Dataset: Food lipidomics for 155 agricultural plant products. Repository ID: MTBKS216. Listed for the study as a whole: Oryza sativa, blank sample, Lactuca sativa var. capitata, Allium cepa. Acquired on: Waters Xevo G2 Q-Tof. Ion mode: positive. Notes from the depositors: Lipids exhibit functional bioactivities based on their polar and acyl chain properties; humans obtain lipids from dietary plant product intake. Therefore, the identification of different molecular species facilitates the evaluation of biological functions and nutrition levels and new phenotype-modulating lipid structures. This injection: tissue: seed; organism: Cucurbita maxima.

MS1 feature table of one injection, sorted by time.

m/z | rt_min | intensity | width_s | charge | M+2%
171.1314 | 3.44 | 6.0e2 | 18 | - | -
407.3605 | 3.47 | 6.4e2 | 16 | - | -
171.1474 | 3.51 | 1.1e3 | 24 | - | -
477.3743 | 3.51 | 1.1e3 | 8 | - | -
714.4887 | 3.51 | 4.7e2 | 14 | - | -
431.3523 | 3.51 | 3.0e2 | 18 | - | -
107.0699 | 3.53 | 4.2e2 | 13 | - | -
897.5102 | 3.56 | 2.4e3 | 16 | 1 | -
441.2956 | 3.56 | 1.7e3 | 7 | - | -
457.2695 | 3.56 | 1.1e3 | 10 | - | -
692.5054 | 3.56 | 5.9e2 | 9 | - | -
695.4679 | 3.56 | 3.6e2 | 13 | - | -
207.1589 | 3.56 | 2.8e2 | 14 | - | -
552.4268 | 3.59 | 1.9e3 | 8 | - | -
228.1997 | 3.59 | 1.9e3 | 13 | - | -
668.5408 | 3.59 | 1.0e3 | 21 | - | -
275.1642 | 3.59 | 9.1e2 | 14 | - | -
898.5319 | 3.59 | 5.4e2 | 8 | - | -
280.1694 | 3.59 | 4.2e2 | 8 | - | -
802.5850 | 3.62 | 1.1e3 | 10 | - | -
102.0925 | 3.62 | 3.5e2 | 48 | - | -
312.3652 | 3.62 | 2.4e2 | 15 | - | -
855.4966 | 3.64 | 9.4e2 | 8 | - | -
780.5642 | 3.64 | 6.5e2 | 11 | - | -
758.5391 | 3.64 | 5.1e2 | 5 | - | -
715.5164 | 3.64 | 4.8e2 | 11 | - | -
464.3693 | 3.64 | 4.6e2 | 14 | - | -
529.4091 | 3.64 | 4.0e2 | 9 | - | -
193.1399 | 3.64 | 3.8e2 | 14 | - | -
414.2690 | 3.64 | 3.3e2 | 11 | - | -
187.1284 | 3.64 | 3.3e2 | 12 | - | -
444.4033 | 3.64 | 3.1e2 | 11 | - | -
185.1169 | 3.64 | 2.6e2 | 7 | - | -
429.2350 | 3.64 | 2.5e2 | 12 | - | -
416.3746 | 3.66 | 2.2e3 | 13 | - | -
488.3816 | 3.66 | 1.3e3 | 12 | - | -
139.0506 | 3.66 | 1.2e3 | 22 | - | -
757.5640 | 3.66 | 1.2e3 | 8 | - | -
655.4768 | 3.66 | 8.0e2 | 9 | - | -
437.3465 | 3.66 | 6.8e2 | 12 | - | -
691.5093 | 3.66 | 6.5e2 | 18 | - | -
384.3412 | 3.66 | 5.5e2 | 11 | - | -
429.2504 | 3.66 | 3.6e2 | 13 | - | -
405.2815 | 3.66 | 2.9e2 | 13 | - | -
190.9572 | 3.68 | 1.5e3 | 5 | - | -
716.5131 | 3.68 | 1.2e3 | 8 | - | -
578.5166 | 3.68 | 1.1e3 | 4 | - | -
900.4644 | 3.68 | 6.3e2 | 6 | - | -
916.4576 | 3.68 | 3.0e2 | 6 | - | -
217.1097 | 3.68 | 2.5e2 | 12 | - | -
416.3685 | 3.70 | 1.8e3 | 14 | 1 | -
736.4922 | 3.70 | 9.9e2 | 4 | - | -
199.1690 | 3.70 | 5.9e2 | 18 | - | -
134.1190 | 3.70 | 5.8e2 | 16 | - | -
127.1131 | 3.70 | 2.7e2 | 7 | - | -
171.1512 | 3.73 | 1.6e3 | 45 | - | -
642.5292 | 3.73 | 7.2e2 | 4 | - | -
156.0767 | 3.73 | 4.1e2 | 7 | - | -
229.2012 | 3.73 | 3.4e2 | 5 | - | -
144.9836 | 3.73 | 3.2e2 | 7 | - | -
465.3823 | 3.73 | 3.0e2 | 7 | - | -
437.3179 | 3.73 | 2.7e2 | 6 | - | -
566.4208 | 3.74 | 2.5e3 | 4 | - | -
415.3566 | 3.74 | 2.4e3 | 4 | - | -
433.3732 | 3.74 | 1.7e3 | 8 | - | -
251.1845 | 3.74 | 1.4e3 | 53 | - | -
463.3765 | 3.74 | 5.5e2 | 7 | - | -
181.1211 | 3.74 | 3.3e2 | 16 | - | -
261.1527 | 3.74 | 2.2e2 | 12 | - | -
188.9589 | 3.75 | 1.7e3 | 10 | - | -
338.3418 | 3.75 | 1.1e3 | 17 | - | -
421.3146 | 3.75 | 4.7e2 | 14 | - | -
393.2796 | 3.75 | 4.3e2 | 18 | - | -
116.1067 | 3.75 | 2.1e2 | 8 | - | -
762.5188 | 3.77 | 6.4e2 | 7 | - | -
449.3347 | 3.77 | 3.4e2 | 10 | - | -
411.3263 | 3.78 | 1.8e3 | 4 | - | -
688.5002 | 3.78 | 1.8e3 | 14 | - | -
656.4880 | 3.78 | 1.7e3 | 6 | - | -
724.5588 | 3.78 | 1.3e3 | 4 | - | -
167.0382 | 3.78 | 5.1e2 | 12 | - | -
760.5917 | 3.78 | 4.4e2 | 11 | - | -
235.1850 | 3.78 | 3.6e2 | 11 | - | -
667.5340 | 3.79 | 2.0e3 | 6 | - | -
712.5023 | 3.79 | 1.7e3 | 18 | - | -
691.5472 | 3.79 | 1.1e3 | 5 | - | -
241.2044 | 3.79 | 1.1e3 | 21 | - | -
917.4578 | 3.79 | 8.9e2 | 14 | - | -
961.6085 | 3.79 | 7.7e2 | 3 | - | -
193.1494 | 3.79 | 6.4e2 | 14 | - | -
717.4551 | 3.79 | 5.9e2 | 14 | - | -
712.4866 | 3.82 | 2.6e3 | 10 | - | -
170.1301 | 3.82 | 2.0e3 | 52 | - | -
784.5602 | 3.82 | 2.0e3 | 15 | - | -
190.9569 | 3.82 | 1.9e3 | 15 | - | -
576.2249 | 3.82 | 1.7e3 | 8 | - | -
895.4920 | 3.82 | 1.3e3 | 24 | - | -
758.5750 | 3.82 | 1.0e3 | 7 | 1 | -
117.0936 | 3.82 | 4.5e2 | 20 | - | -
311.1595 | 3.82 | 3.1e2 | 11 | - | -
873.4864 | 3.86 | 1.2e3 | 10 | - | -
902.4822 | 3.86 | 6.3e2 | 12 | - | -
416.3760 | 3.86 | 4.5e2 | 9 | - | -
774.5606 | 3.86 | 4.2e2 | 13 | - | -
717.5606 | 3.89 | 2.3e3 | 8 | - | -
552.5001 | 3.89 | 1.8e3 | 10 | - | -
720.5626 | 3.89 | 3.3e2 | 9 | - | -
425.3370 | 3.92 | 3.3e2 | 22 | - | -
702.5059 | 3.95 | 2.6e3 | 9 | - | -
617.5085 | 3.95 | 2.5e3 | 10 | 1 | -
626.5336 | 3.95 | 2.4e3 | 10 | - | -
228.1961 | 3.95 | 2.2e3 | 6 | - | -
684.5359 | 3.95 | 1.8e3 | 7 | - | -
267.1469 | 3.95 | 1.4e3 | 39 | - | -
760.5043 | 3.95 | 1.4e3 | 16 | - | -
832.5606 | 3.95 | 3.2e2 | 14 | - | -
779.5434 | 3.99 | 1.0e3 | 6 | - | -
241.2025 | 3.99 | 8.1e2 | 26 | - | -
713.4702 | 3.99 | 6.6e2 | 20 | - | -
235.1765 | 3.99 | 6.1e2 | 13 | - | -
134.1187 | 3.99 | 4.4e2 | 10 | - | -
893.4672 | 3.99 | 3.8e2 | 10 | - | -
185.1182 | 4.01 | 4.6e2 | 6 | - | -
111.0905 | 4.02 | 3.4e2 | 16 | - | -
767.6500 | 4.06 | 1.0e3 | 6 | - | -
788.6062 | 4.06 | 8.8e2 | 14 | - | -
445.3676 | 4.06 | 8.7e2 | 16 | - | -
171.1455 | 4.06 | 8.6e2 | 20 | - | -
808.5646 | 4.09 | 6.6e2 | 17 | - | -
688.4938 | 4.13 | 2.5e3 | 23 | - | -
706.5251 | 4.13 | 2.3e3 | 10 | - | -
710.4865 | 4.13 | 1.8e3 | 14 | - | -
716.5059 | 4.13 | 1.7e3 | 14 | - | -
190.9591 | 4.13 | 1.3e3 | 16 | - | -
619.5231 | 4.13 | 1.0e3 | 9 | - | -
199.1662 | 4.13 | 2.5e2 | 13 | - | -
898.5086 | 4.16 | 1.3e3 | 8 | - | -
371.3193 | 4.16 | 8.0e2 | 8 | - | -
903.4897 | 4.16 | 6.2e2 | 19 | - | -
808.5900 | 4.16 | 4.4e2 | 16 | - | -
797.5813 | 4.19 | 2.5e3 | 9 | - | -
879.4961 | 4.19 | 2.1e3 | 17 | - | -
171.1544 | 4.19 | 8.3e2 | 39 | - | -
809.6146 | 4.19 | 3.8e2 | 10 | - | -
690.5021 | 4.22 | 1.9e3 | 19 | - | -
580.5227 | 4.25 | 2.4e3 | 15 | - | -
760.4620 | 4.28 | 1.1e3 | 13 | - | -
184.0781 | 4.28 | 8.5e2 | 15 | - | -
575.5047 | 4.32 | 2.2e3 | 19 | - | -
807.5722 | 4.35 | 1.8e3 | 10 | - | -
581.5300 | 4.35 | 1.8e3 | 11 | - | -
619.5216 | 4.35 | 6.2e2 | 12 | - | -
562.5039 | 4.38 | 7.9e2 | 12 | - | -
228.1982 | 4.42 | 1.2e3 | 12 | - | -
715.5124 | 4.42 | 6.1e2 | 15 | - | -
713.4980 | 4.42 | 5.5e2 | 20 | - | -
711.4774 | 4.42 | 5.1e2 | 9 | - | -
267.1429 | 4.45 | 1.3e3 | 14 | - | -
399.3459 | 4.45 | 1.2e3 | 15 | - | -
794.5663 | 4.45 | 8.2e2 | 6 | - | -
139.0519 | 4.45 | 7.7e2 | 11 | - | -
689.5015 | 4.45 | 7.0e2 | 15 | - | -
119.0908 | 4.45 | 6.5e2 | 16 | - | -
199.1713 | 4.45 | 6.4e2 | 13 | - | -
781.5540 | 4.45 | 6.1e2 | 7 | - | -
688.4833 | 4.49 | 2.1e3 | 15 | - | -
207.1628 | 4.49 | 8.3e2 | 8 | - | -
731.5344 | 4.51 | 2.4e3 | 7 | - | -
429.3639 | 4.51 | 1.7e3 | 5 | - | -
732.5540 | 4.51 | 1.6e3 | 14 | - | -
427.3476 | 4.51 | 1.4e3 | 9 | - | -
570.5394 | 4.53 | 2.2e3 | 10 | - | -
427.3866 | 4.53 | 2.1e3 | 19 | 1 | -
571.5498 | 4.53 | 1.1e3 | 6 | - | -
538.5235 | 4.56 | 1.3e3 | 6 | - | -
945.7524 | 4.56 | 5.2e2 | 13 | - | -
551.5239 | 4.56 | 4.0e2 | 6 | - | -
338.3369 | 4.59 | 8.2e2 | 38 | - | -
235.1802 | 4.59 | 3.7e2 | 29 | - | -
149.0230 | 4.61 | 1.7e3 | 35 | - | -
790.5934 | 4.61 | 1.6e3 | 12 | - | -
428.3600 | 4.61 | 1.2e3 | 13 | - | -
962.7942 | 4.61 | 8.3e2 | 9 | - | -
135.1022 | 4.61 | 5.3e2 | 37 | - | -
647.5267 | 4.61 | 4.3e2 | 10 | - | -
845.6430 | 4.64 | 2.2e3 | 11 | - | -
846.6588 | 4.64 | 8.4e2 | 9 | - | -
686.5756 | 4.64 | 5.4e2 | 14 | - | -
420.3194 | 4.66 | 1.5e3 | 26 | - | -
810.6144 | 4.66 | 7.3e2 | 13 | - | -
602.5130 | 4.68 | 7.5e2 | 10 | - | -
156.1135 | 4.68 | 5.4e2 | 16 | - | -
237.1688 | 4.68 | 3.9e2 | 14 | - | -
878.4923 | 4.68 | 2.9e2 | 17 | - | -
795.5801 | 4.68 | 2.8e2 | 9 | - | -
814.6172 | 4.70 | 1.5e3 | 7 | - | -
776.6001 | 4.70 | 1.4e3 | 12 | - | -
656.5684 | 4.70 | 1.2e3 | 5 | - | -
193.1430 | 4.70 | 1.1e3 | 16 | - | -
695.5903 | 4.70 | 9.3e2 | 11 | - | -
